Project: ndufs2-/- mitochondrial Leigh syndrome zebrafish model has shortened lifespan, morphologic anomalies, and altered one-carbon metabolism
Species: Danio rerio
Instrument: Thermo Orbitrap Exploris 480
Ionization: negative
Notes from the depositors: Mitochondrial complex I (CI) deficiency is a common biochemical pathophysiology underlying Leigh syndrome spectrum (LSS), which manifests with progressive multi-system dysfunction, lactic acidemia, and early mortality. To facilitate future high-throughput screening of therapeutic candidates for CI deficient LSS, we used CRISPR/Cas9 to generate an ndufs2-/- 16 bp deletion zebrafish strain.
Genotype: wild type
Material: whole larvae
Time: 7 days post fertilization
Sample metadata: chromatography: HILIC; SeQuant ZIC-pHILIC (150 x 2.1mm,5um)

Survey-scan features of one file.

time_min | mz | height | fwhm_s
0.61 | 239.872 | 2.1e5 | 10
0.61 | 242.873 | 1.8e5 | 10
0.61 | 174.888 | 1.8e5 | 13
0.61 | 100.986 | 1.8e5 | 13
0.61 | 212.988 | 1.7e5 | 12
0.61 | 238.913 | 1.7e5 | 13
0.61 | 202.908 | 1.7e5 | 7
0.61 | 132.868 | 1.6e5 | 10
0.61 | 118.993 | 1.6e5 | 12
0.61 | 206.907 | 1.6e5 | 12
0.61 | 141.938 | 1.6e5 | 13
0.61 | 242.897 | 1.5e5 | 12
0.61 | 220.945 | 1.4e5 | 9
0.61 | 255.238 | 1.4e5 | 10
0.61 | 315.895 | 1.3e5 | 10
0.61 | 96.009 | 1.3e5 | 13
0.61 | 210.029 | 1.2e5 | 13
0.61 | 136.942 | 1.2e5 | 13
0.61 | 482.958 | 1.2e5 | 12
0.63 | 117.929 | 1.3e6 | 32
0.63 | 112.052 | 5.5e5 | 22
0.63 | 130.932 | 2.2e5 | 13
0.63 | 343.995 | 1.8e5 | 13
0.63 | 203.905 | 1.5e5 | 13
0.63 | 161.046 | 1.4e5 | 13
0.63 | 134.973 | 1.4e5 | 13
0.63 | 138.988 | 1.3e5 | 13
0.63 | 312.909 | 1.2e5 | 12
0.63 | 88.988 | 1.2e5 | 13
0.63 | 132.930 | 1.2e5 | 12
0.63 | 103.004 | 1.2e5 | 12
0.65 | 155.002 | 1.6e6 | 17
0.65 | 141.017 | 9.6e5 | 23
0.65 | 119.947 | 4.4e5 | 13
0.65 | 176.984 | 2.4e5 | 13
0.65 | 111.020 | 1.6e5 | 13
0.65 | 174.947 | 1.4e5 | 12
0.68 | 92.928 | 1.2e6 | 13
0.68 | 94.925 | 8.0e5 | 13
0.68 | 279.010 | 7.5e5 | 13
